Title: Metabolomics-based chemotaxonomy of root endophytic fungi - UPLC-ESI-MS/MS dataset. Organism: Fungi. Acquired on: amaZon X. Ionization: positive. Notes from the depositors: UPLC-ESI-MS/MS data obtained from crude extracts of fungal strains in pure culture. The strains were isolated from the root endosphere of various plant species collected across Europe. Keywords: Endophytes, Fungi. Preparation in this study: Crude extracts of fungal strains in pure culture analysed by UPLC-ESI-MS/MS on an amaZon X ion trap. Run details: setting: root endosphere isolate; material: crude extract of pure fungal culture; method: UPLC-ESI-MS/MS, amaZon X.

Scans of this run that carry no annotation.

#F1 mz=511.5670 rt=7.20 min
253.179 13
255.034 13
315.228 14
345.025 22
350.171 17
358.147 14
361.186 18
367.053 13
369.150 12
378.116 15
387.119 58
399.117 20
403.175 25
408.461 14
423.110 62
439.100 35
441.101 20
443.293 27
445.017 13
447.777 16
449.173 44
451.356 13
453.094 25
459.053 15
463.101 32
466.084 14
467.278 71
475.027 13
475.300 30
476.253 14
477.261 28
492.243 22
493.155 47
494.159 41
495.186 100
500.655 31

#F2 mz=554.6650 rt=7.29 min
235.161 5
259.742 2
303.042 2
338.064 2
345.054 2
349.126 15
373.006 2
388.125 2
420.178 3
441.185 3
449.236 2
462.334 3
467.167 3
468.159 4
473.233 5
474.111 2
485.090 3
493.129 5
499.078 7
500.179 3
507.101 3
511.231 12
516.591 3
517.102 100
518.118 31
519.096 3
534.404 3
535.078 72
535.587 3
536.083 29
537.061 10
545.495 3

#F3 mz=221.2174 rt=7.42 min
119.109 8
123.075 26
125.101 3
137.090 30
142.084 2
147.099 29
156.961 2
157.148 2
161.054 5
163.053 3
165.056 100
166.048 2
175.057 34
183.053 88
184.157 4
185.069 6
185.938 3
201.170 4
203.083 18
205.074 3

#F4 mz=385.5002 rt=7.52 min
119.069 2
147.089 2
149.050 3
161.122 2
163.122 2
173.102 2
199.073 2
201.156 3
203.109 3
213.132 6
215.168 6
229.133 2
231.101 7
253.148 2
255.172 5
291.189 3
293.152 3
307.151 3
308.268 3
309.176 4
311.212 4
319.191 3
321.239 9
337.203 6
338.246 4
339.256 10
340.352 2
349.226 16
350.130 4
367.234 100
368.254 33
369.239 4

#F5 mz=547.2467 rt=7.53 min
339.203 3
349.256 4
367.201 13
368.212 5
385.218 100
386.195 27
529.242 2

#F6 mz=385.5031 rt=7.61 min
121.161 3
149.163 2
159.138 3
185.134 2
199.111 3
201.188 4
203.130 4
213.089 6
215.168 5
217.174 4
221.062 2
229.105 2
231.139 7
253.133 2
255.197 3
267.203 4
273.119 3
285.137 3
291.167 3
293.182 2
307.233 2
309.220 3
321.249 8
322.245 3
337.208 6
339.240 10
340.233 3
349.230 21
350.234 5
367.221 100
368.214 23
369.251 3

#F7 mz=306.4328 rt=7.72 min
219.116 24
220.084 43
221.093 5
233.067 4
237.053 3
238.041 100
239.080 9
250.065 7
288.083 10

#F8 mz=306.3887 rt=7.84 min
219.104 20
220.050 38
221.054 5
233.023 3
237.054 4
238.068 100
239.047 11
250.050 7
287.081 2
288.111 8

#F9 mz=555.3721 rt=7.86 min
232.987 58
275.928 27
290.982 30
316.994 24
347.063 25
352.085 25
371.897 33
375.040 27
405.071 33
406.270 24
465.110 23
466.252 28
483.065 24
487.084 26
491.301 31
492.130 65
494.190 24
500.085 32
501.058 24
501.292 33
502.169 43
507.053 25
509.023 22
511.081 34
511.288 83
518.131 100
519.158 61
520.118 48
526.944 28
535.141 30
536.167 55
536.892 28
537.152 99
538.166 44
539.103 29
546.658 24

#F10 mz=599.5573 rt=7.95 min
207.041 13
287.113 6
302.079 7
315.013 13
325.016 9
356.140 11
357.062 22
357.983 7
361.088 16
375.128 17
393.145 21
405.157 10
449.245 11
459.112 7
463.057 9
467.126 19
485.189 9
493.260 6
495.062 7
509.229 6
512.215 8
513.118 12
521.193 7
537.213 10
540.242 8
549.094 9
555.176 32
556.241 8
563.093 100
564.051 7
565.174 8
569.199 11
580.083 8
581.143 58
582.029 16
582.222 8

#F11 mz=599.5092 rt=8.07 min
259.013 15
274.084 13
301.074 18
324.961 10
332.964 13
356.965 20
361.119 15
361.974 16
376.298 10
379.214 18
392.983 12
421.125 11
446.116 13
503.128 19
506.897 11
511.084 16
512.908 12
513.270 22
528.116 10
537.331 12
540.006 17
541.167 15
548.902 14
553.646 10
554.011 16
555.269 100
556.223 24
563.094 31
565.167 12
567.141 13
568.117 18
580.145 11
581.090 65
582.035 20
594.494 10
597.271 11

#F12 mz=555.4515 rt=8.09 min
173.022 19
223.991 27
229.119 19
235.022 17
250.999 28
315.006 17
350.960 25
370.991 19
375.087 17
379.153 28
403.106 18
406.210 32
434.077 20
451.135 24
452.209 23
467.119 20
468.108 22
476.107 22
493.299 20
494.123 19
495.274 52
511.108 100
511.312 44
512.090 50
513.129 17
519.157 19
524.384 17
528.147 24
532.491 19
536.058 88
536.933 31
538.222 18
539.290 32
545.276 22
547.991 25
553.353 27
